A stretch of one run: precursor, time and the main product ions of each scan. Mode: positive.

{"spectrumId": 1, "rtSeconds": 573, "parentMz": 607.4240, "mz": [110.108, 194.946, 200.959, 209.072, 250.181, 336.924, 362.933, 435.823, 541.406, 542.385, 562.652, 603.741, 605.426, 605.446], "rel_int": [59, 51, 55, 49, 48, 100, 49, 39, 41, 42, 62, 40, 87, 73]}

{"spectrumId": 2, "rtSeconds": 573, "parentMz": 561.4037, "mz": [226.966, 294.958, 337.093, 403.792, 441.911, 485.351, 492.376, 493.387, 511.828, 542.928, 557.151, 558.650, 559.401, 561.411], "rel_int": [15, 16, 10, 11, 12, 12, 15, 13, 11, 11, 12, 11, 36, 100]}

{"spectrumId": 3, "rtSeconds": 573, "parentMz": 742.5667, "mz": [109.064, 120.984, 226.953, 250.260, 262.248, 297.156, 414.359, 563.528, 582.088, 704.620, 724.566, 739.001, 739.058, 740.224], "rel_int": [34, 37, 42, 33, 34, 42, 37, 49, 39, 38, 100, 42, 37, 38]}

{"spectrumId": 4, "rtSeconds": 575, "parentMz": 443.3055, "mz": [309.034, 323.686, 329.249, 373.164, 382.296, 385.213, 402.872, 405.714, 441.313, 443.306], "rel_int": [9, 9, 13, 13, 12, 11, 13, 13, 13, 100]}

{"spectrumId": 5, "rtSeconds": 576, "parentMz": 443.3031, "mz": [193.997, 239.928, 242.928, 328.877, 337.031, 441.208, 441.321, 443.308], "rel_int": [21, 16, 27, 23, 35, 33, 31, 100]}

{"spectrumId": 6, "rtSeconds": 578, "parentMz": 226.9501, "mz": [97.098, 98.959, 99.967, 158.934, 158.966, 161.964, 167.183, 209.106, 225.078, 225.170, 226.947], "rel_int": [22, 28, 33, 7, 100, 13, 28, 26, 9, 17, 30]}

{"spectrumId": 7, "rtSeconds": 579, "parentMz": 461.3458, "mz": [149.048, 180.884, 226.912, 226.954, 228.901, 401.269, 459.305], "rel_int": [30, 53, 84, 100, 84, 93, 63]}

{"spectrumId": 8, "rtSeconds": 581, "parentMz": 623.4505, "mz": [102.096, 150.095, 251.136, 279.104, 297.294, 340.353, 341.183, 352.893, 498.892, 616.385, 618.878, 620.428, 620.905, 621.453], "rel_int": [52, 56, 54, 57, 50, 54, 57, 51, 51, 50, 60, 54, 54, 100]}

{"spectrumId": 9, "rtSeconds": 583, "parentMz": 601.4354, "mz": [93.075, 163.898, 189.091, 332.969, 333.183, 347.217, 362.928, 473.363, 498.915, 510.855, 598.564, 599.356, 599.419, 601.441], "rel_int": [23, 21, 17, 18, 16, 16, 24, 16, 19, 17, 16, 19, 25, 100]}

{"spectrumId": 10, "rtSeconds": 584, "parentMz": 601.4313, "mz": [97.855, 99.042, 226.954, 317.170, 356.231, 362.938, 397.343, 411.359, 412.366, 413.373, 466.219, 477.347, 591.437, 599.426], "rel_int": [34, 26, 25, 29, 29, 24, 24, 100, 88, 26, 28, 25, 31, 51]}

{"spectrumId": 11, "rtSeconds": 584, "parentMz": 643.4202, "mz": [123.086, 215.063, 226.952, 233.077, 294.937, 333.158, 391.256, 544.757, 548.699, 573.487, 574.502, 576.426, 603.874, 640.464], "rel_int": [32, 22, 41, 100, 22, 24, 22, 21, 21, 33, 21, 30, 24, 26]}

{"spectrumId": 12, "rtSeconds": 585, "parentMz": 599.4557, "mz": [107.053, 109.106, 158.964, 160.092, 173.128, 226.949, 263.119, 386.307, 411.360, 412.359, 413.386, 430.917, 596.604, 597.594], "rel_int": [24, 43, 23, 22, 25, 38, 23, 20, 100, 45, 20, 21, 31, 21]}

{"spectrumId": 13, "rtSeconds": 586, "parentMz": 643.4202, "mz": [147.086, 158.969, 192.241, 205.028, 215.068, 221.114, 226.949, 234.080, 308.188, 515.413, 574.491, 641.163, 641.469, 641.511], "rel_int": [62, 51, 43, 74, 48, 53, 65, 48, 46, 43, 49, 49, 100, 54]}

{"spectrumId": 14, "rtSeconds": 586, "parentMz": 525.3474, "mz": [277.172, 313.797, 386.303, 386.690, 454.857, 459.351, 522.381, 522.449, 522.602, 523.287, 523.341, 523.405, 523.474, 523.608], "rel_int": [62, 63, 100, 79, 75, 56, 63, 87, 67, 79, 56, 62, 56, 65]}

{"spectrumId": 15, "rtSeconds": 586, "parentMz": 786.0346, "mz": [158.963, 235.130, 301.167, 403.208, 429.328, 503.307, 765.601, 770.615, 783.083, 783.564, 783.611, 784.174, 784.470, 786.040], "rel_int": [22, 19, 18, 20, 17, 21, 19, 31, 21, 38, 32, 29, 26, 100]}

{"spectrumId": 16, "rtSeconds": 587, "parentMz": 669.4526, "mz": [155.128, 158.951, 226.952, 294.940, 327.118, 362.932, 430.915, 535.394, 547.524, 648.451, 665.900, 666.126, 667.010, 667.451], "rel_int": [48, 37, 100, 39, 41, 49, 44, 44, 39, 37, 39, 37, 34, 54]}

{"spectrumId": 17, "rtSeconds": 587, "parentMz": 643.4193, "mz": [209.117, 223.042, 227.956, 232.801, 233.081, 234.066, 323.277, 438.123, 461.131, 575.427, 640.460, 640.511, 640.590, 641.466], "rel_int": [47, 56, 51, 71, 61, 60, 53, 56, 59, 64, 51, 48, 49, 100]}

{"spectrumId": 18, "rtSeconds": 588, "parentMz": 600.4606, "mz": [105.079, 226.948, 261.060, 284.120, 313.296, 317.176, 318.192, 319.200, 362.931, 410.405, 411.362, 430.906, 598.436, 598.621], "rel_int": [30, 100, 27, 27, 30, 25, 28, 36, 25, 21, 99, 23, 27, 27]}

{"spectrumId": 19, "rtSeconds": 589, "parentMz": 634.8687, "mz": [158.962, 217.114, 226.951, 294.938, 362.929, 430.331, 430.914, 430.984, 498.901, 499.898, 573.344, 632.134, 633.126, 634.865], "rel_int": [31, 27, 59, 21, 100, 21, 98, 24, 36, 24, 27, 21, 22, 26]}

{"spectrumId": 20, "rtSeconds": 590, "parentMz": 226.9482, "mz": [90.986, 115.959, 126.970, 128.105, 158.964, 161.163, 185.878, 196.096, 209.026, 225.077, 225.104, 225.131, 226.952], "rel_int": [10, 15, 19, 23, 100, 18, 19, 19, 21, 16, 15, 22, 16]}

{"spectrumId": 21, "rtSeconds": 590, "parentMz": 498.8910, "mz": [158.967, 184.887, 185.886, 205.085, 226.950, 226.992, 227.950, 294.942, 317.897, 362.923, 363.933, 413.189, 496.300, 497.320], "rel_int": [15, 15, 14, 12, 100, 12, 12, 22, 14, 28, 11, 11, 15, 12]}

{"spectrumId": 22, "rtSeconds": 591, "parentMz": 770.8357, "mz": [226.177, 226.951, 227.951, 294.940, 295.932, 362.930, 430.909, 498.902, 566.888, 634.875, 635.872, 702.865, 767.569, 768.831], "rel_int": [8, 100, 7, 11, 7, 24, 25, 22, 9, 22, 11, 13, 12, 8]}

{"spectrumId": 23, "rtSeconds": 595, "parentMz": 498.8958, "mz": [114.150, 158.969, 181.007, 213.018, 218.085, 226.917, 226.952, 227.955, 275.755, 294.932, 362.925, 364.946, 430.910, 442.090], "rel_int": [10, 11, 9, 8, 8, 9, 100, 39, 10, 13, 24, 9, 10, 13]}

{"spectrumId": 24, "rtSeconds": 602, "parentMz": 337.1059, "mz": [272.943, 283.168, 290.880, 300.880, 314.202, 322.323, 330.246, 335.184, 337.107], "rel_int": [27, 30, 28, 18, 32, 40, 13, 32, 100]}

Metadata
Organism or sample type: Homo sapiens
Acquired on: maXis
Material: skin swab
Title: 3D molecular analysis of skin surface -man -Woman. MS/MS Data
